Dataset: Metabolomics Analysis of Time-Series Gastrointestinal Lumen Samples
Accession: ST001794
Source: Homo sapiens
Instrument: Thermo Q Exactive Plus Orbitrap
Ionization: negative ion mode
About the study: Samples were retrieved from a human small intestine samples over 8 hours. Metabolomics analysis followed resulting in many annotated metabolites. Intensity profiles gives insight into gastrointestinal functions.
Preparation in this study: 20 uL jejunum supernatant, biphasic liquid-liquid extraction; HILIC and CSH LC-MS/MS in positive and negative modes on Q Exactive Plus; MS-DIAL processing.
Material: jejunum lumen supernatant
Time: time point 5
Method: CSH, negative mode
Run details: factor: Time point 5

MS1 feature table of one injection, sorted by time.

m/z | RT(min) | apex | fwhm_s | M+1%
233.923 | 2.15 | 2.0e5 | 4 | -
118.028 | 2.15 | 1.2e5 | 6 | -
227.200 | 2.15 | 9.9e4 | 7 | -
297.996 | 2.15 | 8.9e4 | 3 | -
173.956 | 2.15 | 4.4e5 | 36 | -
234.920 | 2.15 | 3.2e5 | 13 | -
288.908 | 2.15 | 2.3e5 | 4 | -
445.219 | 2.15 | 2.3e5 | 2 | -
281.247 | 2.15 | 1.6e5 | 10 | -
215.081 | 2.15 | 9.9e4 | 4 | -
353.086 | 2.15 | 9.6e4 | 5 | -
194.905 | 2.15 | 7.5e4 | 3 | -
368.246 | 2.16 | 3.9e5 | 15 | -
215.003 | 2.16 | 3.3e5 | 22 | -
469.264 | 2.16 | 2.1e5 | 7 | -
463.327 | 2.16 | 1.9e5 | 3 | -
370.243 | 2.16 | 1.8e5 | 2 | -
397.331 | 2.16 | 1.8e5 | 3 | -
584.355 | 2.16 | 1.4e5 | 4 | -
481.292 | 2.16 | 1.3e5 | 3 | -
640.334 | 2.16 | 1.2e5 | 2 | -
217.047 | 2.16 | 1.0e5 | 5 | -
305.022 | 2.16 | 7.9e4 | 3 | -
202.944 | 2.17 | 2.5e5 | 12 | -
558.331 | 2.17 | 2.4e5 | 4 | 17
419.255 | 2.17 | 1.6e5 | 4 | -
393.283 | 2.17 | 1.5e5 | 6 | -
565.360 | 2.17 | 1.3e5 | 3 | -
135.028 | 2.17 | 1.0e5 | 3 | -
666.358 | 2.17 | 9.7e4 | 4 | -
166.031 | 2.18 | 2.6e5 | 10 | -
181.070 | 2.18 | 1.4e5 | 5 | -
215.008 | 2.18 | 1.4e5 | 5 | -
142.039 | 2.18 | 9.6e4 | 4 | -
137.026 | 2.18 | 4.3e5 | 6 | -
664.379 | 2.18 | 3.9e5 | 4 | 30
293.175 | 2.18 | 3.7e5 | 7 | 12
508.338 | 2.18 | 3.1e5 | 4 | 32
650.363 | 2.18 | 2.2e5 | 4 | -
213.135 | 2.18 | 1.4e5 | 4 | -
519.269 | 2.18 | 1.0e5 | 4 | -
145.597 | 2.18 | 7.0e4 | 4 | -
142.977 | 2.19 | 3.4e5 | 22 | -
135.034 | 2.19 | 2.1e5 | 6 | -
133.013 | 2.19 | 2.1e5 | 5 | -
145.594 | 2.19 | 1.6e5 | 4 | -
399.273 | 2.20 | 7.0e5 | 3 | 25
561.378 | 2.20 | 3.2e5 | 4 | 41
226.995 | 2.20 | 1.3e5 | 7 | -
226.090 | 2.20 | 1.1e5 | 2 | -
121.028 | 2.20 | 1.0e5 | 1 | -
262.020 | 2.21 | 1.7e5 | 13 | -
212.134 | 2.21 | 6.0e5 | 3 | -
116.933 | 2.21 | 1.1e5 | 8 | -
141.000 | 2.22 | 7.5e5 | 25 | 6
293.248 | 2.22 | 3.2e5 | 4 | -
479.212 | 2.22 | 2.9e5 | 4 | -
156.942 | 2.22 | 2.7e5 | 36 | -
562.310 | 2.22 | 2.5e5 | 3 | -
124.967 | 2.22 | 1.8e5 | 11 | -
481.328 | 2.22 | 7.4e4 | 4 | -
406.321 | 2.23 | 7.7e5 | 3 | 28
401.235 | 2.23 | 4.6e5 | 3 | 27
382.276 | 2.23 | 3.2e5 | 3 | -
212.927 | 2.23 | 2.9e5 | 5 | -
211.226 | 2.23 | 2.2e5 | 9 | -
212.099 | 2.23 | 1.9e5 | 6 | -
220.019 | 2.23 | 1.8e5 | 10 | -
199.169 | 2.23 | 1.1e5 | 10 | -
175.952 | 2.23 | 9.2e4 | 11 | -
387.250 | 2.23 | 4.9e5 | 3 | 20
116.927 | 2.23 | 1.7e5 | 6 | -
213.089 | 2.23 | 1.4e5 | 3 | -
215.081 | 2.23 | 9.2e4 | 4 | -
148.112 | 2.24 | 1.3e5 | 13 | -
213.132 | 2.24 | 1.3e5 | 9 | -
171.101 | 2.24 | 1.3e5 | 10 | -
200.948 | 2.24 | 1.2e5 | 12 | -
363.206 | 2.24 | 1.1e5 | 3 | -
392.305 | 2.24 | 1.0e5 | 3 | -
265.147 | 2.24 | 9.1e4 | 5 | -
135.034 | 2.25 | 2.4e5 | 5 | -
159.974 | 2.25 | 1.1e5 | 6 | -
201.948 | 2.25 | 9.9e4 | 14 | -
276.942 | 2.25 | 9.2e4 | 3 | -
213.022 | 2.26 | 1.1e5 | 3 | -
287.910 | 2.26 | 1.1e5 | 2 | -
194.905 | 2.26 | 9.7e4 | 3 | -
268.900 | 2.26 | 8.9e4 | 2 | -
396.929 | 2.27 | 1.5e5 | 6 | -
286.911 | 2.28 | 5.5e5 | 8 | -
358.945 | 2.28 | 1.1e5 | 6 | -
116.971 | 2.29 | 2.3e5 | 5 | -
212.040 | 2.29 | 1.1e5 | 11 | -
418.912 | 2.29 | 9.2e4 | 4 | -
305.022 | 2.29 | 8.1e4 | 4 | -
181.008 | 2.29 | 7.5e4 | 4 | -
374.893 | 2.29 | 1.5e5 | 6 | -
455.351 | 2.29 | 9.5e4 | 3 | -
233.923 | 2.30 | 2.3e5 | 7 | -
212.052 | 2.30 | 1.9e5 | 4 | -
202.986 | 2.30 | 1.5e5 | 7 | -
209.933 | 2.30 | 1.3e5 | 6 | -
409.243 | 2.30 | 1.1e5 | 3 | -
298.129 | 2.30 | 1.0e5 | 2 | -
297.996 | 2.30 | 8.5e4 | 7 | -
137.026 | 2.31 | 3.7e5 | 11 | -
178.943 | 2.32 | 1.5e5 | 5 | -
135.034 | 2.32 | 2.0e5 | 4 | -
354.238 | 2.33 | 5.0e5 | 4 | -
156.996 | 2.33 | 2.2e5 | 5 | -
213.135 | 2.33 | 1.5e5 | 6 | -
141.000 | 2.34 | 7.0e5 | 13 | -
340.253 | 2.34 | 5.1e5 | 4 | 24
356.234 | 2.34 | 4.2e5 | 3 | -
536.472 | 2.34 | 1.9e5 | 3 | -
377.227 | 2.34 | 9.4e4 | 4 | -
301.237 | 2.34 | 5.8e5 | 3 | -
587.506 | 2.34 | 4.8e5 | 4 | -
514.490 | 2.34 | 4.5e5 | 3 | -
440.282 | 2.34 | 2.8e5 | 3 | -
319.244 | 2.34 | 2.1e5 | 3 | -
339.213 | 2.34 | 1.1e5 | 4 | -
405.222 | 2.34 | 1.0e5 | 4 | -
429.196 | 2.35 | 7.5e5 | 4 | 13
419.238 | 2.35 | 6.0e5 | 3 | 15
615.456 | 2.35 | 3.2e5 | 3 | -
413.221 | 2.35 | 2.8e5 | 3 | -
393.267 | 2.35 | 1.1e5 | 3 | -
313.190 | 2.36 | 5.4e5 | 4 | -
304.209 | 2.36 | 2.1e5 | 3 | -
315.188 | 2.36 | 2.1e5 | 3 | -
254.114 | 2.36 | 1.6e5 | 2 | -
256.357 | 2.36 | 1.4e5 | 2 | -
321.241 | 2.36 | 1.0e5 | 3 | -
501.241 | 2.36 | 7.4e4 | 3 | -
293.247 | 2.36 | 2.9e5 | 2 | -
588.508 | 2.36 | 2.3e5 | 3 | -
505.373 | 2.36 | 2.1e5 | 2 | -
242.984 | 2.37 | 8.0e4 | 7 | -
212.013 | 2.38 | 5.6e5 | 3 | -
393.283 | 2.38 | 1.7e5 | 1 | -
295.224 | 2.38 | 1.6e5 | 5 | -
506.323 | 2.38 | 7.3e4 | 3 | -
135.034 | 2.38 | 2.2e5 | 5 | -
455.351 | 2.39 | 5.3e5 | 4 | 36
551.339 | 2.39 | 1.1e5 | 3 | -
212.134 | 2.40 | 6.9e5 | 6 | -
292.945 | 2.40 | 1.5e5 | 2 | -
144.973 | 2.40 | 1.2e5 | 19 | -
199.169 | 2.40 | 1.1e5 | 3 | -
353.087 | 2.41 | 9.9e4 | 4 | -
287.910 | 2.41 | 9.5e4 | 2 | -
226.995 | 2.41 | 8.1e4 | 5 | -
232.978 | 2.41 | 4.0e5 | 13 | -
418.912 | 2.41 | 1.2e5 | 4 | -
370.867 | 2.41 | 1.1e5 | 1 | -
201.024 | 2.41 | 9.0e4 | 2 | -
194.905 | 2.41 | 8.6e4 | 6 | -
218.005 | 2.42 | 1.2e5 | 4 | -
114.935 | 2.42 | 9.7e4 | 6 | -
233.923 | 2.43 | 2.2e5 | 11 | -
212.020 | 2.44 | 8.7e5 | 2 | -
175.952 | 2.44 | 9.4e4 | 5 | -
133.013 | 2.44 | 9.4e4 | 7 | -
211.066 | 2.44 | 8.5e4 | 9 | -
297.996 | 2.44 | 8.5e4 | 4 | -
474.852 | 2.44 | 8.1e4 | 6 | -
215.081 | 2.44 | 8.1e4 | 5 | -
288.908 | 2.45 | 3.0e5 | 10 | -
202.944 | 2.45 | 1.7e5 | 10 | -
419.318 | 2.45 | 8.3e4 | 3 | -
445.220 | 2.45 | 1.4e5 | 7 | -
409.243 | 2.45 | 1.0e5 | 3 | -
382.914 | 2.45 | 8.1e4 | 6 | -
316.922 | 2.45 | 8.0e4 | 2 | -
396.875 | 2.45 | 7.9e4 | 3 | -
155.945 | 2.46 | 3.1e5 | 13 | -
396.929 | 2.46 | 1.6e5 | 8 | -
137.026 | 2.46 | 2.9e5 | 2 | -
116.971 | 2.47 | 2.0e5 | 10 | -
364.888 | 2.47 | 9.5e4 | 8 | -
135.034 | 2.48 | 1.8e5 | 2 | -
212.048 | 2.48 | 1.3e5 | 9 | -
299.005 | 2.48 | 1.2e5 | 2 | -
118.968 | 2.48 | 1.1e5 | 3 | -
276.942 | 2.48 | 9.7e4 | 6 | -
121.028 | 2.48 | 8.7e4 | 2 | -
215.003 | 2.48 | 3.6e5 | 12 | -
234.920 | 2.48 | 2.7e5 | 11 | -
212.051 | 2.48 | 2.0e5 | 11 | -
246.980 | 2.48 | 1.7e5 | 10 | -
262.020 | 2.48 | 1.6e5 | 10 | -
213.019 | 2.48 | 1.3e5 | 7 | -
305.022 | 2.48 | 9.0e4 | 4 | -
136.935 | 2.48 | 8.9e4 | 5 | -
200.948 | 2.48 | 7.7e4 | 8 | -
374.893 | 2.49 | 1.9e5 | 8 | -
336.963 | 2.49 | 1.0e5 | 3 | -
116.024 | 2.49 | 8.0e4 | 9 | -
215.081 | 2.49 | 7.7e4 | 3 | -
310.901 | 2.49 | 2.5e5 | 10 | -
336.908 | 2.49 | 1.2e5 | 2 | -
223.019 | 2.49 | 1.2e5 | 12 | -
197.047 | 2.49 | 9.7e4 | 2 | -
211.223 | 2.49 | 9.0e4 | 3 | -
434.859 | 2.49 | 8.8e4 | 4 | -
268.900 | 2.49 | 8.5e4 | 9 | -
135.034 | 2.50 | 2.0e5 | 2 | -
496.889 | 2.50 | 8.9e4 | 2 | -
314.927 | 2.51 | 2.6e5 | 11 | -
202.986 | 2.51 | 1.7e5 | 5 | -
389.289 | 2.52 | 6.0e5 | 4 | 25
292.890 | 2.52 | 2.6e5 | 12 | -
365.245 | 2.52 | 2.2e5 | 3 | -
414.886 | 2.52 | 1.3e5 | 9 | -
201.024 | 2.52 | 9.4e4 | 7 | -
137.026 | 2.54 | 4.1e5 | 14 | -
393.283 | 2.54 | 1.2e5 | 5 | -
227.200 | 2.54 | 9.6e4 | 4 | -
215.081 | 2.54 | 7.9e4 | 6 | -
135.034 | 2.55 | 2.4e5 | 6 | -
288.291 | 2.55 | 3.8e5 | 3 | 17
345.260 | 2.56 | 2.4e5 | 3 | -
332.268 | 2.56 | 2.2e5 | 4 | -
431.237 | 2.56 | 1.9e5 | 5 | -
347.256 | 2.56 | 9.6e4 | 4 | -
391.272 | 2.56 | 8.5e4 | 12 | -
139.022 | 2.56 | 8.0e4 | 2 | -
613.522 | 2.57 | 7.7e5 | 3 | -
339.206 | 2.57 | 6.3e5 | 4 | -
445.253 | 2.57 | 6.1e5 | 4 | 15
614.524 | 2.57 | 5.0e5 | 3 | -
341.203 | 2.57 | 3.1e5 | 3 | -
282.162 | 2.57 | 3.0e5 | 4 | -
457.208 | 2.57 | 2.8e5 | 3 | -
439.236 | 2.57 | 2.7e5 | 3 | -
321.240 | 2.57 | 2.2e5 | 3 | -
304.211 | 2.57 | 1.9e5 | 2 | -
425.233 | 2.57 | 8.6e4 | 5 | -
327.253 | 2.58 | 5.7e5 | 3 | -
466.297 | 2.58 | 4.3e5 | 3 | -
667.487 | 2.58 | 2.9e5 | 2 | -
365.229 | 2.58 | 2.8e5 | 4 | -
317.224 | 2.58 | 2.7e5 | 3 | -
325.183 | 2.58 | 2.0e5 | 13 | -
282.551 | 2.58 | 1.5e5 | 2 | -
141.018 | 2.58 | 1.0e5 | 3 | -
521.239 | 2.58 | 7.5e4 | 4 | -
303.232 | 2.59 | 3.2e5 | 4 | -
456.214 | 2.59 | 2.8e5 | 5 | -
403.243 | 2.59 | 2.6e5 | 2 | -
577.373 | 2.59 | 1.8e5 | 3 | -
156.996 | 2.59 | 1.8e5 | 8 | -
340.209 | 2.59 | 1.1e5 | 4 | -
212.096 | 2.60 | 2.8e5 | 12 | -
391.302 | 2.60 | 9.7e4 | 8 | -
178.944 | 2.61 | 1.1e5 | 4 | -
339.231 | 2.62 | 3.8e5 | 3 | 35
213.021 | 2.62 | 1.3e5 | 4 | -
433.333 | 2.62 | 9.9e4 | 3 | -
139.005 | 2.62 | 2.7e5 | 8 | -
268.900 | 2.62 | 9.4e4 | 3 | -
653.404 | 2.64 | 2.4e5 | 3 | -
316.922 | 2.64 | 9.3e4 | 11 | -
201.024 | 2.64 | 9.1e4 | 10 | -
175.952 | 2.64 | 9.1e4 | 5 | -
381.008 | 2.64 | 8.5e4 | 2 | -
123.900 | 2.64 | 8.0e4 | 5 | -
691.396 | 2.65 | 8.4e5 | 4 | 58
135.034 | 2.65 | 2.1e5 | 3 | -
375.274 | 2.65 | 9.7e4 | 3 | -
118.968 | 2.65 | 8.6e4 | 2 | -
173.956 | 2.66 | 3.9e5 | 27 | -
116.971 | 2.66 | 2.3e5 | 10 | -
365.245 | 2.66 | 1.8e5 | 3 | -
116.927 | 2.66 | 1.6e5 | 34 | -
220.019 | 2.66 | 1.6e5 | 21 | -
287.910 | 2.66 | 8.9e4 | 3 | -
364.888 | 2.66 | 8.7e4 | 4 | -
284.267 | 2.66 | 1.3e5 | 6 | -
654.408 | 2.66 | 1.1e5 | 2 | -
200.948 | 2.67 | 8.8e4 | 5 | -
146.023 | 2.67 | 8.6e4 | 5 | -
213.133 | 2.68 | 1.4e5 | 15 | -
300.911 | 2.68 | 8.4e4 | 20 | -
155.945 | 2.69 | 2.7e5 | 26 | -
116.024 | 2.69 | 9.3e4 | 3 | -
213.019 | 2.70 | 1.5e5 | 9 | -
118.028 | 2.71 | 1.3e5 | 5 | -
292.945 | 2.72 | 1.9e5 | 12 | -
399.219 | 2.73 | 1.2e5 | 2 | -
137.026 | 2.75 | 3.0e5 | 2 | -
135.034 | 2.75 | 2.1e5 | 5 | -
199.169 | 2.75 | 1.4e5 | 2 | -
211.066 | 2.75 | 8.0e4 | 16 | -
292.890 | 2.75 | 3.1e5 | 27 | -
211.225 | 2.77 | 2.3e5 | 2 | -
434.859 | 2.77 | 1.0e5 | 4 | -
121.028 | 2.77 | 8.7e4 | 5 | -
135.034 | 2.77 | 2.0e5 | 2 | -
218.005 | 2.78 | 1.2e5 | 2 | -
212.048 | 2.79 | 2.3e5 | 9 | -
299.005 | 2.79 | 1.2e5 | 2 | -
639.268 | 2.79 | 3.1e5 | 3 | 45
468.302 | 2.79 | 1.4e5 | 2 | -
116.325 | 2.79 | 1.1e5 | 3 | -
523.261 | 2.79 | 1.1e5 | 2 | -
135.034 | 2.80 | 1.8e5 | 2 | -
547.306 | 2.80 | 1.3e5 | 3 | -
142.040 | 2.81 | 1.1e5 | 2 | -
137.026 | 2.81 | 3.0e5 | 5 | -
297.996 | 2.82 | 1.1e5 | 2 | -
212.127 | 2.83 | 8.0e5 | 4 | -
391.262 | 2.84 | 7.3e5 | 3 | 21
401.289 | 2.84 | 3.3e5 | 3 | 15
351.250 | 2.84 | 4.0e5 | 3 | -
236.970 | 2.84 | 1.1e5 | 7 | -
215.081 | 2.84 | 1.1e5 | 5 | -
367.231 | 2.84 | 9.6e4 | 3 | -
365.235 | 2.85 | 2.2e5 | 3 | -
443.212 | 2.85 | 1.2e5 | 1 | -
213.089 | 2.87 | 1.6e5 | 6 | -
212.051 | 2.88 | 2.3e5 | 18 | -
116.971 | 2.88 | 2.2e5 | 15 | -
234.920 | 2.89 | 3.0e5 | 27 | -
135.034 | 2.89 | 2.5e5 | 9 | -
123.900 | 2.89 | 9.3e4 | 5 | -
242.175 | 2.89 | 1.7e5 | 3 | -
307.263 | 2.89 | 1.3e5 | 2 | -
297.152 | 2.89 | 7.8e4 | 4 | -
295.263 | 2.90 | 6.5e5 | 2 | 19
445.220 | 2.90 | 2.3e5 | 15 | -
470.266 | 2.90 | 1.1e5 | 3 | -
469.209 | 2.90 | 7.9e4 | 8 | -
233.923 | 2.91 | 2.4e5 | 26 | -
286.911 | 2.92 | 6.4e5 | 26 | -
370.867 | 2.92 | 1.1e5 | 2 | -
382.914 | 2.92 | 1.1e5 | 3 | -
201.024 | 2.92 | 8.6e4 | 10 | -
374.893 | 2.92 | 1.5e5 | 4 | -
118.968 | 2.92 | 9.1e4 | 5 | -
305.022 | 2.92 | 8.3e4 | 11 | -
355.320 | 2.93 | 9.9e4 | 5 | -
137.026 | 2.93 | 3.3e5 | 3 | -
227.200 | 2.93 | 1.1e5 | 2 | -
174.952 | 2.95 | 8.5e5 | 94 | -
389.289 | 2.95 | 4.2e5 | 3 | -
394.261 | 2.95 | 1.3e5 | 2 | -
235.952 | 2.95 | 9.8e4 | 4 | -
379.261 | 2.95 | 8.5e5 | 2 | 19
212.927 | 2.95 | 3.6e5 | 3 | -
211.225 | 2.95 | 2.6e5 | 3 | -
605.404 | 2.95 | 2.4e5 | 2 | 49
215.081 | 2.95 | 8.3e4 | 3 | -
213.020 | 2.97 | 1.4e5 | 23 | -
137.026 | 2.98 | 2.8e5 | 10 | -
429.320 | 2.98 | 2.0e5 | 2 | -
209.933 | 2.98 | 1.5e5 | 5 | -
212.047 | 2.98 | 1.4e5 | 6 | -
268.900 | 2.98 | 1.2e5 | 3 | -
288.908 | 2.98 | 3.5e5 | 18 | -
447.217 | 2.98 | 1.1e5 | 7 | -
242.984 | 2.98 | 9.4e4 | 6 | -
364.888 | 2.99 | 1.3e5 | 3 | -
202.944 | 2.99 | 9.5e4 | 4 | -
295.263 | 3.00 | 3.3e5 | 5 | 26
262.020 | 3.00 | 2.4e5 | 3 | -
210.930 | 3.00 | 5.9e5 | 27 | -
212.012 | 3.01 | 2.7e5 | 2 | -
310.901 | 3.01 | 2.6e5 | 25 | -
287.910 | 3.01 | 9.7e4 | 5 | -
213.086 | 3.02 | 2.1e5 | 3 | -
139.005 | 3.03 | 3.9e5 | 7 | -
135.034 | 3.03 | 2.3e5 | 8 | -
242.175 | 3.03 | 2.2e5 | 2 | -
325.183 | 3.03 | 2.2e5 | 16 | -
414.886 | 3.03 | 1.5e5 | 14 | -
159.974 | 3.03 | 1.4e5 | 2 | -
211.226 | 3.04 | 2.8e5 | 6 | -
336.908 | 3.04 | 1.9e5 | 4 | -
450.313 | 3.04 | 1.8e5 | 3 | -
316.103 | 3.04 | 1.7e5 | 3 | -
212.048 | 3.04 | 1.6e5 | 3 | -
197.047 | 3.04 | 1.5e5 | 8 | -
336.963 | 3.04 | 1.4e5 | 7 | -
418.911 | 3.04 | 1.3e5 | 9 | -
328.983 | 3.04 | 1.3e5 | 2 | -
293.175 | 3.04 | 5.9e5 | 4 | -
491.357 | 3.04 | 4.8e5 | 3 | -
695.562 | 3.04 | 4.0e5 | 3 | 54
419.318 | 3.04 | 3.7e5 | 5 | -
396.929 | 3.04 | 2.6e5 | 4 | -
298.129 | 3.04 | 2.5e5 | 2 | -
297.279 | 3.04 | 1.2e5 | 4 | -
500.913 | 3.04 | 9.3e4 | 3 | -
358.150 | 3.05 | 4.8e5 | 3 | -
254.960 | 3.05 | 3.3e5 | 14 | -
344.134 | 3.05 | 2.5e5 | 3 | -
404.156 | 3.05 | 2.4e5 | 2 | -
